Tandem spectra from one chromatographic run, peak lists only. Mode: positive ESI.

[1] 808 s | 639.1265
150.1274 / 10000
314.0661 / 1882
151.1316 / 1736
282.0933 / 1573
636.1784 / 1223
639.1262 / 986
310.3058 / 799
200.9584 / 775
619.6218 / 766
434.0363 / 758
599.4801 / 725
594.5643 / 636
637.1857 / 627
636.6243 / 579

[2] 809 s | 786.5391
786.5432 / 10000
184.0729 / 5801
784.6035 / 1968
172.1289 / 1687
150.1263 / 1647
783.4955 / 1326
581.3099 / 1285
441.2945 / 1225
442.3026 / 1205
516.9421 / 1185
137.1347 / 1165
601.5259 / 1165
378.9146 / 1144
226.9554 / 1124

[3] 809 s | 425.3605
425.3591 / 10000
264.2606 / 616
184.8928 / 601
385.3727 / 482
361.3226 / 474
423.3833 / 474
213.1622 / 443
185.1284 / 395
185.8928 / 387
382.1446 / 387
271.9016 / 371
381.4330 / 364
368.3207 / 356
422.3421 / 348

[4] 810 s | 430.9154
226.9497 / 10000
158.9644 / 2363
429.3691 / 1613
429.3081 / 1298
428.2928 / 1120
206.1057 / 806
228.0793 / 806
247.1666 / 779
157.0983 / 765
372.3228 / 765
156.0698 / 751
318.8682 / 710
227.0256 / 697
173.0807 / 683

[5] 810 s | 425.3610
425.3609 / 10000
288.0337 / 685
266.1760 / 616
383.3534 / 616
224.8627 / 597
351.2925 / 548
238.0626 / 538
218.9200 / 518
395.3323 / 518
135.0002 / 509
217.1058 / 509
423.3473 / 509
271.3177 / 499
185.1337 / 479

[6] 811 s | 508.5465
508.5439 / 10000
441.2982 / 1903
256.2658 / 1813
284.2921 / 1533
506.4644 / 1127
464.3533 / 1091
442.2896 / 1010
465.3682 / 884
395.1977 / 676
506.3560 / 640
280.2942 / 613
372.1116 / 604
428.9237 / 586
505.3821 / 586

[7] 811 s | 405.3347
405.3351 / 10000
362.3375 / 5391
264.2693 / 3542
403.2054 / 2445
152.0189 / 2319
239.1702 / 2289
124.9993 / 2131
250.1826 / 1975
403.3137 / 1975
132.9878 / 1912
184.0747 / 1912
166.0578 / 1849
253.2137 / 1630
266.9688 / 1567

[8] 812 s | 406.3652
406.3636 / 10000
184.0759 / 2834
200.9497 / 561
218.1892 / 476
363.9072 / 468
390.3032 / 453
398.8456 / 453
261.1317 / 446
95.0883 / 399
287.2304 / 392
151.0952 / 384
363.3377 / 376
228.9096 / 369
391.3379 / 369

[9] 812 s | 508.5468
508.5427 / 10000
441.2985 / 2524
256.2642 / 2312
442.3002 / 1542
464.3556 / 1387
506.4687 / 927
284.2903 / 700
505.3760 / 665
465.3628 / 637
97.1036 / 481
102.0885 / 474
179.1177 / 474
497.3972 / 474
249.1731 / 453

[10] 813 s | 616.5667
616.5642 / 10000
150.1257 / 1023
174.0779 / 694
614.4605 / 603
136.1112 / 568
121.0868 / 533
133.0108 / 533
613.4561 / 526
236.9249 / 456
199.1427 / 442
469.4438 / 442
290.9289 / 428
310.3088 / 421
238.0965 / 406

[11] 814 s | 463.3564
463.3551 / 10000
242.2829 / 1968
461.3378 / 1132
293.1680 / 433
317.1799 / 411
275.1633 / 354
270.3112 / 341
296.3004 / 336
135.0035 / 327
149.0248 / 292
169.0486 / 257
314.2930 / 248
150.1328 / 243
297.2905 / 243

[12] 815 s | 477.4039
477.4015 / 10000
256.2660 / 2367
282.2764 / 1288
475.3277 / 1087
441.2953 / 910
474.4090 / 701
242.2834 / 572
475.3887 / 564
284.2974 / 515
174.1111 / 499
218.9159 / 483
475.1010 / 475
229.2349 / 467
186.1913 / 451

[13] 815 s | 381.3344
381.3327 / 10000
175.9511 / 1661
170.9949 / 1050
188.1052 / 1019
48.8996 / 1003
241.1802 / 972
169.0021 / 956
340.1618 / 941
348.3215 / 768
377.8034 / 768
107.9660 / 690
379.1931 / 674
243.9481 / 627
363.2999 / 627

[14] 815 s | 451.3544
451.3551 / 10000
449.3348 / 3650
414.2947 / 1565
217.0119 / 1406
204.0905 / 1383
176.1207 / 1338
150.1304 / 1315
448.3904 / 1315
137.1277 / 1293
372.9681 / 1224
381.2929 / 1224
403.2778 / 1202
361.2657 / 1179
408.3856 / 1179

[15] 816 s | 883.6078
465.2954 / 10000
466.5345 / 5415
441.2991 / 2957
466.2974 / 2686
467.5362 / 1665
463.3546 / 1412
442.3020 / 1172
467.2995 / 618
464.3587 / 591
468.5398 / 465
494.5613 / 399
217.1068 / 369
226.9492 / 349
608.9180 / 302

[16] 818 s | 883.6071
466.5336 / 10000
467.5381 / 5674
441.2965 / 3616
463.3503 / 3311
465.2962 / 2698
442.2982 / 2356
466.3008 / 1628
464.3616 / 1559
465.3583 / 1016
468.5412 / 955
466.3637 / 788
883.6125 / 683
461.3413 / 665
881.6278 / 622

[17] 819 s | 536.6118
536.6139 / 10000
534.4949 / 4377
533.4873 / 1750
270.3082 / 1554
301.0119 / 1532
282.2772 / 1510
493.3270 / 1466
235.0142 / 1444
314.3499 / 1400
357.2375 / 1270
285.3012 / 1248
151.1296 / 1226
319.2274 / 1226
348.2260 / 1226

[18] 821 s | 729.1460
706.1440 / 10000
706.4822 / 4360
706.8139 / 3877
686.4351 / 3435
685.4408 / 2974
707.1331 / 2776
284.2937 / 2136
367.3707 / 2136
725.5453 / 2136
725.8011 / 2136
217.1047 / 2114
727.4662 / 2114
442.3031 / 1938
726.6671 / 1829

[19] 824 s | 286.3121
286.3097 / 10000
284.3415 / 1349
239.1510 / 1287
161.0165 / 1141
216.9290 / 1017
183.1356 / 934
233.8990 / 892
218.1043 / 872
217.0973 / 851
218.9192 / 851
284.2334 / 830
284.2959 / 830
204.9789 / 498

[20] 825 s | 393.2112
393.2111 / 10000
167.9968 / 1920
391.3858 / 1051
226.9568 / 1014
365.1465 / 942
132.9903 / 870
174.9896 / 851
354.6808 / 851
184.0714 / 761
181.9471 / 724
391.3031 / 724
326.2100 / 707
390.3589 / 652
363.3385 / 544

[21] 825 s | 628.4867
560.4987 / 10000
150.1272 / 7510
561.5076 / 4829
197.0086 / 1395
122.0942 / 1327
359.1814 / 1163
626.4777 / 1163
174.1324 / 1067
151.1272 / 862
233.1358 / 862
169.9844 / 848
226.9510 / 848
571.4445 / 834
136.1160 / 821

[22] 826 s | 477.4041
477.4030 / 10000
199.1800 / 4370
200.1843 / 777
221.1625 / 605
143.1188 / 440
256.2652 / 352
201.1869 / 349
228.2238 / 328
242.2851 / 284
475.3852 / 236
474.3292 / 216
438.1231 / 204
147.1196 / 201
207.1299 / 201

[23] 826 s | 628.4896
560.4983 / 10000
561.5037 / 6396
150.1284 / 3413
173.0772 / 2903
562.5093 / 2301
626.5673 / 1599
626.4788 / 1282
158.9605 / 1224
343.2267 / 1190
626.4349 / 1021
625.5472 / 986
184.2126 / 873
200.9511 / 828
199.1849 / 782

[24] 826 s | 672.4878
217.1046 / 10000
228.2323 / 7666
672.4858 / 6353
150.1278 / 2661
282.0960 / 2463
218.1071 / 2168
670.4561 / 1511
229.2355 / 1331
314.0638 / 1298
467.1098 / 1232
246.2447 / 1199
135.1005 / 1100
560.4944 / 1100
156.1391 / 1035

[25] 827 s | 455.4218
199.1807 / 10000
455.4202 / 7197
217.1904 / 5684
156.1402 / 3533
218.1959 / 1925
200.1847 / 1720
453.4895 / 1570
452.5094 / 1495
417.3222 / 1345
219.2019 / 1327
412.9515 / 1290
415.3045 / 1159
283.2845 / 1140
439.3445 / 1140

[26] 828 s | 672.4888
217.1045 / 10000
228.2313 / 6787
672.4878 / 6787
150.1273 / 2490
314.0697 / 1288
218.1048 / 1227
136.1090 / 1166
427.2563 / 981
226.9493 / 908
669.5626 / 883
553.4571 / 834
275.1472 / 810
470.8465 / 786
129.9868 / 773

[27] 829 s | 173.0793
173.0783 / 10000
134.0995 / 673
160.0964 / 607
135.1009 / 563
158.0828 / 508
159.0952 / 475
148.1159 / 386

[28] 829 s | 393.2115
393.2130 / 10000
158.9648 / 2197
226.9538 / 1635
391.2823 / 1266
353.0034 / 1125
188.0864 / 1107
149.0231 / 1037
180.1021 / 1037
391.2556 / 1019
134.0550 / 967
150.1209 / 897
197.9650 / 897
391.2242 / 844
190.9302 / 826

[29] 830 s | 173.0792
173.0786 / 10000
146.0858 / 688
107.9660 / 609
145.0773 / 599
160.0970 / 550
157.0759 / 540
155.1488 / 521
171.0653 / 521
156.0623 / 481
134.0918 / 305

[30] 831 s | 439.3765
439.3755 / 10000
437.2288 / 1484
437.3684 / 427
136.1089 / 346
238.1548 / 325
266.9917 / 315
352.3528 / 295
251.7275 / 290
206.8865 / 285
283.1570 / 285
190.8943 / 280
243.9452 / 280
437.3359 / 280
204.0907 / 275

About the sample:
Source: Streptococcus sobrinus
Mass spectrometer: maXis
Material: biofilm extract
Dataset: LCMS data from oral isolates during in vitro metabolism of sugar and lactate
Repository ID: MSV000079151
